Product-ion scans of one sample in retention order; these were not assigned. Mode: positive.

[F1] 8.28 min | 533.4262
x=530.368 | i=999 / x=531.334 | i=968 / x=530.869 | i=837 / x=525.914 | i=797 / x=529.868 | i=726 / x=530.831 | i=686
x=524.911 | i=655 / x=531.846 | i=555 / x=173.153 | i=525 / x=525.406 | i=514

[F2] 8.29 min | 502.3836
x=173.153 | i=999 / x=175.132 | i=890 / x=233.173 | i=643 / x=117.090 | i=637 / x=115.111 | i=475 / x=291.215 | i=438
x=499.396 | i=235 / x=349.257 | i=203 / x=231.194 | i=175 / x=407.297 | i=153

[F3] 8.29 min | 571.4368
x=571.429 | i=999 / x=562.914 | i=343 / x=563.414 | i=206 / x=133.088 | i=92 / x=565.389 | i=88 / x=563.923 | i=79
x=565.892 | i=78 / x=564.426 | i=67 / x=541.319 | i=55 / x=99.081 | i=49

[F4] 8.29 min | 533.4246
x=533.418 | i=999 / x=173.152 | i=284 / x=524.906 | i=277 / x=530.366 | i=270 / x=531.346 | i=263 / x=521.857 | i=210
x=530.849 | i=195 / x=530.866 | i=192 / x=209.031 | i=160 / x=529.875 | i=160

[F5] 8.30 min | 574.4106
x=571.427 | i=999 / x=571.929 | i=918 / x=574.407 | i=668 / x=562.915 | i=542 / x=563.919 | i=447 / x=572.424 | i=241
x=124.080 | i=206 / x=177.109 | i=206 / x=563.418 | i=201 / x=566.902 | i=186

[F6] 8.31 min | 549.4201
x=549.416 | i=999 / x=540.902 | i=289 / x=541.401 | i=179 / x=543.380 | i=88 / x=541.904 | i=82 / x=177.110 | i=55
x=414.759 | i=53 / x=543.876 | i=45 / x=133.086 | i=43 / x=333.776 | i=38

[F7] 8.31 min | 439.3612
x=439.357 | i=999 / x=423.359 | i=116 / x=155.145 | i=92 / x=107.974 | i=86 / x=128.063 | i=86 / x=203.179 | i=82
x=137.135 | i=75 / x=119.083 | i=72 / x=121.103 | i=72 / x=187.151 | i=72

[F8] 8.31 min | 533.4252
x=533.421 | i=999 / x=524.911 | i=564 / x=530.374 | i=481 / x=530.878 | i=399 / x=530.329 | i=393 / x=529.874 | i=321
x=531.866 | i=310 / x=531.336 | i=274 / x=522.361 | i=254 / x=133.086 | i=243

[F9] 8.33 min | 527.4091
x=524.360 | i=999 / x=524.862 | i=943 / x=525.362 | i=444 / x=518.890 | i=123 / x=525.864 | i=101 / x=519.389 | i=97
x=521.859 | i=77 / x=521.362 | i=68 / x=519.894 | i=52 / x=377.207 | i=34

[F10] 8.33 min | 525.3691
x=522.384 | i=999 / x=521.882 | i=520 / x=522.886 | i=494 / x=525.363 | i=341 / x=513.869 | i=333 / x=514.372 | i=236
x=513.368 | i=221 / x=523.386 | i=206 / x=518.889 | i=191 / x=214.153 | i=166

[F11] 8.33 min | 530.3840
x=527.903 | i=999 / x=527.402 | i=874 / x=530.382 | i=709 / x=519.392 | i=515 / x=519.891 | i=460 / x=518.888 | i=399
x=521.364 | i=390 / x=528.404 | i=324 / x=521.867 | i=257 / x=133.086 | i=198

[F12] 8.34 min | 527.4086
x=524.359 | i=999 / x=524.862 | i=829 / x=525.363 | i=473 / x=527.403 | i=422 / x=518.886 | i=352 / x=519.384 | i=200
x=525.863 | i=109 / x=493.385 | i=98 / x=519.892 | i=84 / x=521.361 | i=69

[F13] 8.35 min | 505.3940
x=505.388 | i=999 / x=496.874 | i=819 / x=497.377 | i=382 / x=499.353 | i=362 / x=233.173 | i=349 / x=173.152 | i=338
x=499.854 | i=313 / x=115.111 | i=286 / x=117.090 | i=263 / x=175.130 | i=211

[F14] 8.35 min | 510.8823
x=173.152 | i=999 / x=510.890 | i=621 / x=231.193 | i=554 / x=115.112 | i=531 / x=233.172 | i=525 / x=508.367 | i=465
x=269.718 | i=392 / x=499.349 | i=389 / x=117.089 | i=372 / x=507.866 | i=366

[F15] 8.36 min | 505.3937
x=496.876 | i=999 / x=505.388 | i=986 / x=497.375 | i=891 / x=497.879 | i=373 / x=499.353 | i=334 / x=499.856 | i=325
x=175.132 | i=244 / x=133.085 | i=239 / x=173.153 | i=184 / x=370.735 | i=167

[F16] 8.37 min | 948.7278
x=948.717 | i=999 / x=931.695 | i=55 / x=932.701 | i=55 / x=455.229 | i=50 / x=465.371 | i=41 / x=946.700 | i=40
x=621.442 | i=33 / x=133.082 | i=32 / x=856.219 | i=32 / x=115.107 | i=31

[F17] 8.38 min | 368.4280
x=368.424 | i=999 / x=366.137 | i=103 / x=366.402 | i=36 / x=129.053 | i=35 / x=305.128 | i=28 / x=259.193 | i=24
x=232.216 | i=23 / x=253.157 | i=22 / x=195.113 | i=21 / x=341.216 | i=21

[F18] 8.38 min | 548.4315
x=539.914 | i=999 / x=548.423 | i=939 / x=540.413 | i=659 / x=173.152 | i=418 / x=540.914 | i=297 / x=542.396 | i=254
x=241.196 | i=198 / x=117.089 | i=185 / x=231.198 | i=177 / x=269.719 | i=172

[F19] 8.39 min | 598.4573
x=598.450 | i=999 / x=596.506 | i=529 / x=157.120 | i=261 / x=589.940 | i=240 / x=590.436 | i=154 / x=592.922 | i=145
x=290.720 | i=123 / x=595.928 | i=117 / x=343.223 | i=111 / x=596.431 | i=89

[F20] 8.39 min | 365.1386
x=365.135 | i=999 / x=362.187 | i=29 / x=136.986 | i=25 / x=309.170 | i=25 / x=325.202 | i=25 / x=243.098 | i=20
x=363.259 | i=17

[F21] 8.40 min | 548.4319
x=548.425 | i=999 / x=539.913 | i=733 / x=540.414 | i=539 / x=542.390 | i=340 / x=540.918 | i=161 / x=542.892 | i=130
x=269.719 | i=121 / x=298.739 | i=121 / x=231.194 | i=114 / x=173.152 | i=113

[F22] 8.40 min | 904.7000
x=904.693 | i=999 / x=887.673 | i=81 / x=133.085 | i=61 / x=341.202 | i=33 / x=385.358 | i=29 / x=901.545 | i=26
x=901.667 | i=26 / x=513.366 | i=25 / x=889.677 | i=25 / x=901.776 | i=25

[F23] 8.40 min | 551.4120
x=551.404 | i=999 / x=548.925 | i=811 / x=540.413 | i=740 / x=548.427 | i=620 / x=542.387 | i=516 / x=539.911 | i=497
x=173.154 | i=323 / x=549.428 | i=319 / x=117.090 | i=309 / x=540.915 | i=299

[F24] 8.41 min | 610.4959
x=313.310 | i=999 / x=357.338 | i=999 / x=593.457 | i=883 / x=117.093 | i=860 / x=595.475 | i=860 / x=358.286 | i=744
x=312.296 | i=651 / x=607.419 | i=651 / x=145.122 | i=627 / x=214.155 | i=581

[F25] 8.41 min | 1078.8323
x=1078.820 | i=999 / x=173.155 | i=114 / x=357.198 | i=66 / x=529.208 | i=54 / x=231.191 | i=52 / x=424.125 | i=46
x=873.297 | i=45 / x=233.077 | i=43 / x=117.089 | i=41 / x=349.247 | i=41

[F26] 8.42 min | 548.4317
x=548.426 | i=999 / x=539.912 | i=905 / x=540.415 | i=466 / x=173.152 | i=228 / x=542.391 | i=160 / x=542.888 | i=160
x=231.195 | i=119 / x=117.090 | i=103 / x=540.917 | i=103 / x=233.175 | i=95

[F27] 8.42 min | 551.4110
x=551.405 | i=999 / x=548.928 | i=638 / x=548.427 | i=550 / x=540.412 | i=527 / x=539.912 | i=460 / x=542.890 | i=316
x=549.429 | i=298 / x=540.914 | i=245 / x=542.390 | i=245 / x=173.153 | i=222

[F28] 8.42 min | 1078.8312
x=1078.815 | i=999 / x=173.152 | i=45 / x=117.089 | i=41 / x=115.110 | i=29 / x=289.235 | i=26 / x=1061.789 | i=24
x=1073.718 | i=22 / x=262.198 | i=20 / x=296.190 | i=20 / x=540.417 | i=18

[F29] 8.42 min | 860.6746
x=860.667 | i=999 / x=843.643 | i=78 / x=133.088 | i=40 / x=858.641 | i=35 / x=173.154 | i=33 / x=844.641 | i=33
x=177.110 | i=29 / x=385.368 | i=29 / x=857.618 | i=29 / x=231.201 | i=26

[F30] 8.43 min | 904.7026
x=904.696 | i=999 / x=513.349 | i=119 / x=902.656 | i=111 / x=887.669 | i=103 / x=514.363 | i=95 / x=175.162 | i=91
x=256.238 | i=91 / x=267.108 | i=91 / x=276.161 | i=91 / x=598.576 | i=91

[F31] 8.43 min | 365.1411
x=243.095 | i=999 / x=119.085 | i=500 / x=163.077 | i=480 / x=155.011 | i=420 / x=97.039 | i=400 / x=153.091 | i=400
x=162.133 | i=400 / x=335.336 | i=380 / x=345.331 | i=380

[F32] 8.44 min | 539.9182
x=539.912 | i=999 / x=173.153 | i=731 / x=231.195 | i=359 / x=115.110 | i=327 / x=269.719 | i=287 / x=233.173 | i=266
x=117.090 | i=222 / x=243.174 | i=204 / x=327.760 | i=160 / x=214.155 | i=149

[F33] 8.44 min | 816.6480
x=816.639 | i=999 / x=429.241 | i=103 / x=799.614 | i=102 / x=227.200 | i=79 / x=800.610 | i=52 / x=814.627 | i=48
x=801.628 | i=41 / x=397.241 | i=32 / x=430.239 | i=31 / x=309.187 | i=30

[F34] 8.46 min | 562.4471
x=562.443 | i=999 / x=553.928 | i=183 / x=559.384 | i=144 / x=554.431 | i=121 / x=560.372 | i=93 / x=115.109 | i=85
x=559.865 | i=81 / x=558.896 | i=78 / x=117.089 | i=69 / x=550.875 | i=65

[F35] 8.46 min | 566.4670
x=566.465 | i=999 / x=339.322 | i=293 / x=173.151 | i=242 / x=117.090 | i=181 / x=231.197 | i=174 / x=340.327 | i=150
x=289.237 | i=136 / x=159.138 | i=106 / x=341.202 | i=102 / x=551.446 | i=99

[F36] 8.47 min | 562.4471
x=562.440 | i=999 / x=553.929 | i=185 / x=173.152 | i=149 / x=554.431 | i=147 / x=559.888 | i=141 / x=559.386 | i=128
x=550.872 | i=119 / x=558.889 | i=109 / x=231.196 | i=106 / x=560.360 | i=84

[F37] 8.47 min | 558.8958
x=558.888 | i=999 / x=550.376 | i=405 / x=550.877 | i=312 / x=173.154 | i=307 / x=553.922 | i=298 / x=554.431 | i=219
x=309.208 | i=138 / x=551.371 | i=138 / x=115.110 | i=127 / x=117.088 | i=115

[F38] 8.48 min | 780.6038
x=780.593 | i=999 / x=777.570 | i=863 / x=778.570 | i=612 / x=173.153 | i=280 / x=115.112 | i=111 / x=233.175 | i=95
x=175.130 | i=81 / x=772.083 | i=77 / x=311.297 | i=74 / x=117.092 | i=70

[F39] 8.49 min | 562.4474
x=562.441 | i=999 / x=553.926 | i=203 / x=559.890 | i=202 / x=559.387 | i=138 / x=558.892 | i=114 / x=173.152 | i=108
x=554.428 | i=101 / x=560.363 | i=73 / x=560.864 | i=47 / x=115.111 | i=45

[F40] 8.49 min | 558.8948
x=558.890 | i=999 / x=550.378 | i=389 / x=553.926 | i=301 / x=173.151 | i=180 / x=550.881 | i=168 / x=551.379 | i=143
x=231.189 | i=109 / x=540.424 | i=107 / x=551.883 | i=105 / x=310.213 | i=88

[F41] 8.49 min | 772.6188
x=772.614 | i=999 / x=117.089 | i=269 / x=770.595 | i=207 / x=175.131 | i=199 / x=227.201 | i=161 / x=291.219 | i=161
x=298.742 | i=161 / x=233.171 | i=158 / x=231.195 | i=143 / x=270.213 | i=143

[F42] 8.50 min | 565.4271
x=562.438 | i=999 / x=562.943 | i=948 / x=562.372 | i=489 / x=563.444 | i=454 / x=554.934 | i=221 / x=554.432 | i=200
x=561.862 | i=179 / x=173.152 | i=157 / x=555.432 | i=145 / x=553.925 | i=144

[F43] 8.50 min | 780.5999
x=780.593 | i=999 / x=173.152 | i=172 / x=777.562 | i=134 / x=115.110 | i=101 / x=231.197 | i=92 / x=778.574 | i=70
x=117.089 | i=66 / x=772.576 | i=66 / x=174.154 | i=61 / x=289.238 | i=60

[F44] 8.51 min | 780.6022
x=780.593 | i=999 / x=173.151 | i=186 / x=115.110 | i=136 / x=231.194 | i=82 / x=117.090 | i=61 / x=233.175 | i=54
x=116.112 | i=35 / x=175.130 | i=35 / x=777.571 | i=35 / x=369.255 | i=34

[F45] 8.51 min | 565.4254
x=562.942 | i=999 / x=565.420 | i=990 / x=562.440 | i=755 / x=563.442 | i=368 / x=554.427 | i=346 / x=553.929 | i=226
x=561.866 | i=223 / x=562.874 | i=188 / x=539.912 | i=171 / x=554.926 | i=171

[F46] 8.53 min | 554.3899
x=551.406 | i=999 / x=551.906 | i=647 / x=550.903 | i=620 / x=554.385 | i=437 / x=542.892 | i=294 / x=552.408 | i=226
x=543.393 | i=180 / x=173.152 | i=155 / x=542.389 | i=141 / x=214.153 | i=125

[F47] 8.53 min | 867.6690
x=867.656 | i=999 / x=173.151 | i=236 / x=231.194 | i=136 / x=115.110 | i=134 / x=117.089 | i=125 / x=175.132 | i=80
x=233.177 | i=75 / x=115.076 | i=41 / x=227.196 | i=38 / x=347.278 | i=33

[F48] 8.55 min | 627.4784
x=627.471 | i=999 / x=618.959 | i=280 / x=625.450 | i=168 / x=625.127 | i=160 / x=624.946 | i=130 / x=553.384 | i=128
x=264.179 | i=123 / x=157.122 | i=117 / x=291.216 | i=117 / x=227.200 | i=115

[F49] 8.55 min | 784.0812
x=781.094 | i=999 / x=780.593 | i=641 / x=781.598 | i=524 / x=784.071 | i=318 / x=782.095 | i=176 / x=173.153 | i=138
x=115.112 | i=81 / x=117.089 | i=72 / x=231.196 | i=57 / x=233.174 | i=41

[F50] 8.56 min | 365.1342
x=365.134 | i=999 / x=116.979 | i=33 / x=120.972 | i=30 / x=192.950 | i=29 / x=244.104 | i=29

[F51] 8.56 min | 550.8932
x=548.425 | i=999 / x=540.414 | i=768 / x=548.927 | i=693 / x=539.914 | i=670 / x=173.153 | i=457 / x=542.391 | i=424
x=540.913 | i=323 / x=542.890 | i=267 / x=115.111 | i=244 / x=269.718 | i=173

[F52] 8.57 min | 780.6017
x=780.593 | i=999 / x=173.152 | i=120 / x=115.111 | i=94 / x=117.090 | i=85 / x=231.194 | i=58 / x=233.174 | i=52
x=175.132 | i=48 / x=772.580 | i=31 / x=773.077 | i=30 / x=445.311 | i=29

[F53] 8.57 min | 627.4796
x=627.472 | i=999 / x=619.465 | i=312 / x=157.120 | i=294 / x=625.450 | i=258 / x=618.964 | i=180 / x=625.541 | i=161
x=624.541 | i=140 / x=625.129 | i=140 / x=624.935 | i=127 / x=117.089 | i=120

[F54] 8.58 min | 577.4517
x=577.447 | i=999 / x=568.930 | i=430 / x=569.430 | i=282 / x=173.152 | i=215 / x=569.936 | i=155 / x=298.739 | i=110
x=269.718 | i=94 / x=570.439 | i=84 / x=231.194 | i=79 / x=571.409 | i=76

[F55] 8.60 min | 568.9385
x=568.932 | i=999 / x=173.153 | i=661 / x=115.111 | i=501 / x=231.195 | i=470 / x=269.718 | i=470 / x=233.175 | i=408
x=174.157 | i=350 / x=214.155 | i=222 / x=327.760 | i=222 / x=117.090 | i=214

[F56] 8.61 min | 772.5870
x=772.580 | i=999 / x=173.153 | i=558 / x=233.174 | i=228 / x=117.091 | i=225 / x=298.740 | i=213 / x=115.111 | i=192
x=231.194 | i=162 / x=269.715 | i=142 / x=347.279 | i=130 / x=289.235 | i=127

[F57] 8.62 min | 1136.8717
x=1136.859 | i=999 / x=115.109 | i=42 / x=173.153 | i=38 / x=117.090 | i=27 / x=1119.824 | i=15 / x=289.236 | i=13
x=116.113 | i=12 / x=231.188 | i=12 / x=829.531 | i=12 / x=1120.818 | i=12

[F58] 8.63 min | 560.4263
x=173.153 | i=999 / x=233.174 | i=806 / x=557.438 | i=701 / x=175.132 | i=554 / x=115.110 | i=543 / x=117.090 | i=529
x=558.440 | i=442 / x=349.254 | i=368 / x=291.216 | i=305 / x=231.196 | i=256

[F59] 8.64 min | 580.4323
x=580.426 | i=999 / x=577.948 | i=853 / x=577.447 | i=589 / x=568.934 | i=406 / x=578.449 | i=401 / x=569.435 | i=388
x=173.153 | i=283 / x=569.938 | i=185 / x=571.411 | i=184 / x=571.914 | i=110

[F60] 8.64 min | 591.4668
x=591.461 | i=999 / x=582.947 | i=121 / x=583.453 | i=102 / x=588.412 | i=98 / x=589.408 | i=78 / x=588.912 | i=72
x=587.911 | i=71 / x=173.151 | i=59 / x=568.932 | i=40 / x=583.945 | i=37

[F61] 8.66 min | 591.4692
x=591.465 | i=999 / x=588.415 | i=97 / x=583.449 | i=86 / x=582.948 | i=77 / x=589.411 | i=76 / x=588.911 | i=65
x=173.151 | i=55 / x=583.953 | i=52 / x=587.910 | i=48 / x=115.110 | i=41

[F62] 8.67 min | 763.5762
x=173.152 | i=999 / x=231.196 | i=696 / x=761.572 | i=602 / x=289.239 | i=423 / x=115.111 | i=337 / x=763.578 | i=333
x=117.091 | i=303 / x=349.258 | i=303 / x=677.535 | i=273 / x=465.346 | i=260

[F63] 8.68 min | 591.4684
x=591.464 | i=999 / x=588.910 | i=127 / x=582.949 | i=91 / x=173.153 | i=79 / x=583.449 | i=71 / x=289.234 | i=59
x=588.409 | i=57 / x=589.414 | i=48 / x=117.091 | i=45 / x=568.936 | i=44

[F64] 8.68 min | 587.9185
x=587.911 | i=999 / x=579.396 | i=256 / x=579.902 | i=209 / x=582.950 | i=198 / x=173.154 | i=151 / x=586.102 | i=145
x=115.112 | i=132 / x=568.927 | i=120 / x=117.090 | i=108 / x=583.441 | i=105

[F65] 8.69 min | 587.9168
x=587.911 | i=999 / x=173.151 | i=220 / x=582.948 | i=177 / x=579.400 | i=172 / x=579.901 | i=151 / x=586.098 | i=150
x=584.405 | i=133 / x=115.110 | i=131 / x=580.408 | i=96 / x=584.911 | i=83

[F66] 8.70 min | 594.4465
x=591.965 | i=999 / x=591.463 | i=681 / x=594.441 | i=549 / x=592.464 | i=337 / x=583.447 | i=117 / x=173.152 | i=90
x=582.952 | i=83 / x=590.889 | i=80 / x=569.431 | i=57 / x=115.110 | i=55

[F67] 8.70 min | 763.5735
x=173.151 | i=999 / x=231.195 | i=577 / x=115.111 | i=539 / x=289.237 | i=513 / x=175.132 | i=392 / x=117.090 | i=324
x=233.178 | i=317 / x=582.908 | i=298 / x=581.434 | i=283 / x=291.217 | i=279

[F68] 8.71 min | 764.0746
x=173.152 | i=999 / x=231.195 | i=635 / x=115.111 | i=374 / x=233.175 | i=304 / x=764.070 | i=259 / x=117.090 | i=240
x=175.134 | i=219 / x=289.236 | i=215 / x=234.177 | i=192 / x=465.340 | i=174

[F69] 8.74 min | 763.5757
x=173.153 | i=999 / x=231.195 | i=669 / x=117.090 | i=309 / x=115.111 | i=269 / x=289.234 | i=269 / x=291.214 | i=259
x=347.279 | i=207 / x=175.132 | i=189 / x=233.174 | i=172 / x=761.491 | i=155

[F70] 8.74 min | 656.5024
x=656.495 | i=999 / x=582.396 | i=132 / x=653.966 | i=119 / x=654.970 | i=105 / x=214.155 | i=102 / x=157.121 | i=100
x=115.075 | i=97 / x=117.090 | i=93 / x=173.151 | i=90 / x=648.479 | i=90

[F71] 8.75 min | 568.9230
x=173.153 | i=999 / x=231.194 | i=439 / x=269.717 | i=301 / x=233.173 | i=285 / x=115.112 | i=269 / x=298.739 | i=269
x=117.089 | i=231 / x=175.132 | i=210 / x=289.237 | i=182 / x=214.154 | i=168

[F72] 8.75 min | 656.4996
x=656.493 | i=999 / x=653.968 | i=311 / x=648.477 | i=267 / x=654.968 | i=231 / x=157.119 | i=228 / x=654.472 | i=187
x=647.979 | i=116 / x=141.113 | i=113 / x=648.980 | i=107 / x=653.491 | i=104

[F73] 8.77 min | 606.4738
x=606.469 | i=999 / x=598.458 | i=181 / x=173.153 | i=176 / x=597.954 | i=176 / x=117.090 | i=172 / x=115.110 | i=143
x=600.425 | i=99 / x=387.269 | i=90 / x=601.425 | i=87 / x=174.158 | i=84

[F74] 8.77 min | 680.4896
x=663.450 | i=999 / x=664.458 | i=840 / x=439.201 | i=403 / x=327.077 | i=347 / x=383.141 | i=339 / x=495.263 | i=246
x=440.206 | i=233 / x=251.043 | i=199 / x=496.266 | i=159 / x=384.144 | i=156

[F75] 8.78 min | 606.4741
x=606.467 | i=999 / x=597.952 | i=205 / x=598.456 | i=131 / x=173.152 | i=80 / x=598.957 | i=60 / x=115.110 | i=52
x=117.090 | i=52 / x=231.195 | i=50 / x=233.170 | i=43 / x=600.429 | i=36

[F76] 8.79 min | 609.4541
x=606.466 | i=999 / x=606.970 | i=863 / x=609.447 | i=712 / x=607.470 | i=515 / x=597.954 | i=259 / x=598.456 | i=213
x=173.153 | i=170 / x=600.432 | i=157 / x=115.110 | i=142 / x=117.089 | i=124

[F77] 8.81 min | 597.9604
x=597.956 | i=999 / x=173.152 | i=493 / x=117.091 | i=300 / x=298.739 | i=292 / x=231.194 | i=280 / x=233.172 | i=236
x=115.112 | i=201 / x=327.759 | i=147 / x=405.323 | i=125 / x=330.234 | i=109

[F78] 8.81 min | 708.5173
x=663.452 | i=999 / x=383.138 | i=867 / x=439.202 | i=851 / x=664.456 | i=627 / x=495.264 | i=388 / x=365.134 | i=377
x=327.079 | i=324 / x=496.267 | i=298 / x=440.203 | i=180 / x=384.143 | i=132

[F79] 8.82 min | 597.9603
x=597.955 | i=999 / x=173.153 | i=782 / x=115.111 | i=352 / x=269.720 | i=348 / x=231.194 | i=321 / x=298.740 | i=263
x=233.173 | i=259 / x=117.091 | i=189 / x=299.241 | i=178 / x=327.759 | i=177

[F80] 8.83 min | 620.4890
x=620.483 | i=999 / x=611.967 | i=102 / x=617.798 | i=87 / x=173.152 | i=80 / x=617.932 | i=80 / x=231.195 | i=74
x=612.474 | i=72 / x=233.171 | i=57 / x=327.759 | i=54 / x=618.475 | i=54

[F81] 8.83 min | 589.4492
x=173.152 | i=999 / x=587.753 | i=693 / x=233.174 | i=612 / x=175.131 | i=545 / x=115.111 | i=501 / x=117.090 | i=446
x=349.259 | i=422 / x=586.768 | i=422 / x=586.099 | i=417 / x=231.196 | i=387

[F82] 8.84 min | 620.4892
x=620.483 | i=999 / x=617.440 | i=124 / x=616.937 | i=98 / x=618.441 | i=95 / x=173.151 | i=93 / x=117.090 | i=77
x=611.967 | i=77 / x=617.931 | i=74 / x=231.193 | i=63 / x=612.972 | i=61

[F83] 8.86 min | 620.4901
x=620.484 | i=999 / x=617.433 | i=84 / x=616.932 | i=60 / x=115.111 | i=49 / x=173.153 | i=47 / x=617.934 | i=41
x=612.470 | i=38 / x=611.972 | i=36 / x=117.091 | i=33 / x=233.175 | i=32

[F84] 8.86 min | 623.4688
x=620.985 | i=999 / x=620.485 | i=698 / x=621.484 | i=521 / x=623.465 | i=453 / x=173.152 | i=120 / x=620.411 | i=97
x=612.468 | i=84 / x=611.968 | i=82 / x=619.911 | i=67 / x=117.090 | i=64

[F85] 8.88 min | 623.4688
x=620.484 | i=999 / x=620.986 | i=755 / x=623.463 | i=497 / x=621.486 | i=420 / x=611.970 | i=108 / x=619.908 | i=95
x=173.153 | i=76 / x=620.412 | i=67 / x=612.476 | i=58 / x=231.194 | i=49

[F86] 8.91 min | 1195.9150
x=1195.905 | i=999 / x=173.150 | i=92 / x=117.089 | i=76 / x=107.971 | i=45 / x=191.168 | i=45 / x=786.058 | i=45
x=289.230 | i=42 / x=115.111 | i=40 / x=785.540 | i=40 / x=368.033 | i=37

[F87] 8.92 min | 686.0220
x=686.017 | i=999 / x=611.923 | i=366 / x=682.982 | i=306 / x=683.508 | i=297 / x=611.426 | i=218 / x=157.121 | i=212
x=683.374 | i=176 / x=684.509 | i=157 / x=612.419 | i=136 / x=683.170 | i=133

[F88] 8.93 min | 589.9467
x=173.152 | i=999 / x=233.175 | i=541 / x=175.133 | i=515 / x=115.111 | i=500 / x=231.194 | i=450 / x=117.090 | i=417
x=291.214 | i=297 / x=587.755 | i=272 / x=407.298 | i=264 / x=588.083 | i=260

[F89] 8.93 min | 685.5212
x=685.511 | i=999 / x=682.980 | i=245 / x=683.171 | i=213 / x=683.488 | i=198 / x=611.417 | i=166 / x=157.121 | i=143
x=677.495 | i=94 / x=681.971 | i=94 / x=611.917 | i=92 / x=115.110 | i=89

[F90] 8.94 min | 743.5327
x=743.526 | i=999 / x=617.456 | i=145 / x=611.926 | i=142 / x=611.425 | i=113 / x=423.339 | i=78 / x=543.358 | i=78
x=589.447 | i=78 / x=301.220 | i=75 / x=740.573 | i=75 / x=742.031 | i=72

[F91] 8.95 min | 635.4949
x=635.489 | i=999 / x=627.479 | i=305 / x=115.110 | i=165 / x=626.973 | i=146 / x=199.132 | i=137 / x=175.132 | i=104
x=233.171 | i=96 / x=174.154 | i=85 / x=173.150 | i=77 / x=600.444 | i=68

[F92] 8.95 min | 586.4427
x=173.153 | i=999 / x=586.435 | i=600 / x=233.174 | i=522 / x=580.422 | i=357 / x=117.090 | i=332 / x=291.215 | i=326
x=231.192 | i=299 / x=584.447 | i=299 / x=175.131 | i=267 / x=115.112 | i=265

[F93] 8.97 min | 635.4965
x=635.488 | i=999 / x=626.977 | i=158 / x=627.476 | i=85 / x=173.154 | i=70 / x=115.112 | i=67 / x=117.089 | i=58
x=231.194 | i=41 / x=629.449 | i=41 / x=627.979 | i=39 / x=175.134 | i=38

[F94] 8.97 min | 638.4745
x=635.989 | i=999 / x=635.488 | i=723 / x=636.491 | i=529 / x=627.478 | i=179 / x=626.978 | i=153 / x=173.153 | i=133
x=115.111 | i=124 / x=629.458 | i=108 / x=233.174 | i=107 / x=174.157 | i=83

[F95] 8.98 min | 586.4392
x=586.436 | i=999 / x=581.091 | i=395 / x=580.425 | i=385 / x=173.154 | i=361 / x=580.757 | i=331 / x=579.104 | i=314
x=233.173 | i=304 / x=175.130 | i=277 / x=117.090 | i=241 / x=584.448 | i=216

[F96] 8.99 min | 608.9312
x=606.467 | i=999 / x=606.970 | i=918 / x=597.954 | i=498 / x=598.455 | i=375 / x=600.429 | i=241 / x=173.152 | i=207
x=598.955 | i=200 / x=600.934 | i=198 / x=115.111 | i=143 / x=231.194 | i=139

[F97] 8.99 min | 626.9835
x=624.794 | i=999 / x=625.462 | i=885 / x=625.130 | i=811 / x=173.153 | i=481 / x=231.192 | i=379 / x=623.478 | i=367
x=233.172 | i=361 / x=298.740 | i=358 / x=269.723 | i=314 / x=115.111 | i=253

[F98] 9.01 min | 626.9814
x=626.976 | i=999 / x=173.153 | i=554 / x=624.796 | i=443 / x=625.128 | i=416 / x=269.719 | i=338 / x=231.195 | i=287
x=298.739 | i=276 / x=233.172 | i=242 / x=625.467 | i=195 / x=117.089 | i=173

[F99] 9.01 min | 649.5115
x=649.503 | i=999 / x=646.447 | i=211 / x=337.103 | i=183 / x=645.953 | i=166 / x=647.474 | i=111 / x=647.444 | i=100
x=173.149 | i=91 / x=227.203 | i=82 / x=640.991 | i=82 / x=646.956 | i=76

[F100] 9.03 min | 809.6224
x=809.613 | i=999 / x=173.153 | i=130 / x=231.196 | i=115 / x=117.090 | i=73 / x=115.111 | i=71 / x=640.950 | i=52
x=174.157 | i=42 / x=234.173 | i=41 / x=233.169 | i=40 / x=805.558 | i=36

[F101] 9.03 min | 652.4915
x=649.503 | i=999 / x=650.006 | i=990 / x=650.508 | i=611 / x=652.484 | i=480 / x=337.103 | i=122 / x=173.152 | i=99
x=117.089 | i=94 / x=115.111 | i=78 / x=648.931 | i=65 / x=648.981 | i=64

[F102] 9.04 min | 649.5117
x=649.506 | i=999 / x=646.455 | i=120 / x=645.953 | i=89 / x=173.152 | i=49 / x=646.955 | i=42 / x=641.490 | i=39
x=640.996 | i=39 / x=647.453 | i=35 / x=231.194 | i=29 / x=117.091 | i=26

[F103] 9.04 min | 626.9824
x=626.976 | i=999 / x=173.153 | i=558 / x=269.718 | i=308 / x=298.740 | i=275 / x=231.194 | i=258 / x=115.111 | i=210
x=117.091 | i=194 / x=233.173 | i=175 / x=327.761 | i=131 / x=289.235 | i=109

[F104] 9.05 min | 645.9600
x=645.953 | i=999 / x=642.448 | i=189 / x=640.991 | i=142 / x=173.152 | i=109 / x=233.174 | i=103 / x=117.091 | i=76
x=641.492 | i=66 / x=637.943 | i=62 / x=642.953 | i=59 / x=290.232 | i=52

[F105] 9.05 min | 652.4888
x=649.505 | i=999 / x=650.006 | i=829 / x=650.507 | i=404 / x=652.485 | i=310 / x=640.991 | i=86 / x=649.440 | i=60
x=648.932 | i=59 / x=173.152 | i=48 / x=115.110 | i=39 / x=627.477 | i=33

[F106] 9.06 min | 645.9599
x=645.954 | i=999 / x=173.152 | i=181 / x=642.454 | i=161 / x=640.991 | i=86 / x=641.491 | i=85 / x=115.110 | i=75
x=641.949 | i=69 / x=637.440 | i=57 / x=231.196 | i=50 / x=233.177 | i=48

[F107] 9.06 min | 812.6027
x=810.117 | i=999 / x=809.616 | i=678 / x=812.595 | i=550 / x=810.617 | i=396 / x=173.151 | i=116 / x=640.949 | i=75
x=117.090 | i=72 / x=174.154 | i=68 / x=115.110 | i=67 / x=640.443 | i=67

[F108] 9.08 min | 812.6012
x=810.117 | i=999 / x=809.614 | i=772 / x=810.616 | i=591 / x=812.595 | i=527 / x=173.153 | i=96 / x=231.195 | i=56
x=175.131 | i=53 / x=640.443 | i=52 / x=233.174 | i=48 / x=117.090 | i=46

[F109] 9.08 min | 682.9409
x=640.445 | i=999 / x=682.933 | i=735 / x=640.947 | i=609 / x=641.440 | i=422 / x=681.005 | i=264 / x=337.102 | i=203
x=657.412 | i=187 / x=680.022 | i=171 / x=681.178 | i=166 / x=649.439 | i=146

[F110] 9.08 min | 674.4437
x=640.446 | i=999 / x=640.942 | i=741 / x=641.443 | i=410 / x=654.936 | i=406 / x=672.010 | i=359 / x=117.087 | i=168
x=626.968 | i=168 / x=641.950 | i=137 / x=365.135 | i=133 / x=671.493 | i=129

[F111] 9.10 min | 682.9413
x=640.448 | i=999 / x=640.944 | i=788 / x=682.931 | i=693 / x=641.451 | i=267 / x=680.496 | i=231 / x=365.136 | i=215
x=657.413 | i=199 / x=680.999 | i=171 / x=337.109 | i=131 / x=657.917 | i=131

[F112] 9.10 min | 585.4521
x=173.153 | i=999 / x=272.208 | i=810 / x=298.736 | i=792 / x=414.821 | i=792 / x=241.201 | i=775 / x=580.762 | i=655
x=175.132 | i=603 / x=578.768 | i=603 / x=233.175 | i=585 / x=580.389 | i=517

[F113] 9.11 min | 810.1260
x=810.118 | i=999 / x=173.154 | i=139 / x=117.090 | i=77 / x=115.111 | i=67 / x=640.445 | i=41 / x=640.948 | i=41
x=231.194 | i=39 / x=641.448 | i=36 / x=233.173 | i=35 / x=175.133 | i=33

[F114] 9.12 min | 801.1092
x=640.440 | i=999 / x=173.152 | i=985 / x=231.196 | i=971 / x=298.743 | i=802 / x=798.631 | i=746 / x=797.928 | i=732
x=640.947 | i=704 / x=641.455 | i=689 / x=347.271 | i=661 / x=327.758 | i=619

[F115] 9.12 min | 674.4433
x=640.442 | i=999 / x=640.945 | i=878 / x=641.451 | i=364 / x=641.942 | i=260 / x=671.498 | i=185 / x=674.440 | i=164
x=672.016 | i=157 / x=365.139 | i=121 / x=117.089 | i=100 / x=408.942 | i=100

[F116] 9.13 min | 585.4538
x=585.454 | i=999 / x=578.766 | i=283 / x=269.716 | i=255 / x=301.216 | i=227 / x=580.421 | i=222 / x=173.153 | i=177
x=214.156 | i=171 / x=231.191 | i=171 / x=233.172 | i=163 / x=175.132 | i=154

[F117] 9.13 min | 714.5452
x=714.535 | i=999 / x=640.444 | i=434 / x=640.941 | i=341 / x=641.443 | i=291 / x=712.516 | i=257 / x=711.997 | i=224
x=706.022 | i=174 / x=706.526 | i=167 / x=712.583 | i=164 / x=712.423 | i=150

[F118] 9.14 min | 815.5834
x=812.595 | i=999 / x=812.092 | i=488 / x=813.095 | i=468 / x=813.595 | i=200 / x=173.153 | i=68 / x=811.620 | i=57
x=117.091 | i=45 / x=115.111 | i=38 / x=429.284 | i=29 / x=803.580 | i=28

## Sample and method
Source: Homo sapiens
Acquired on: maXis
Material: skin swab
Title: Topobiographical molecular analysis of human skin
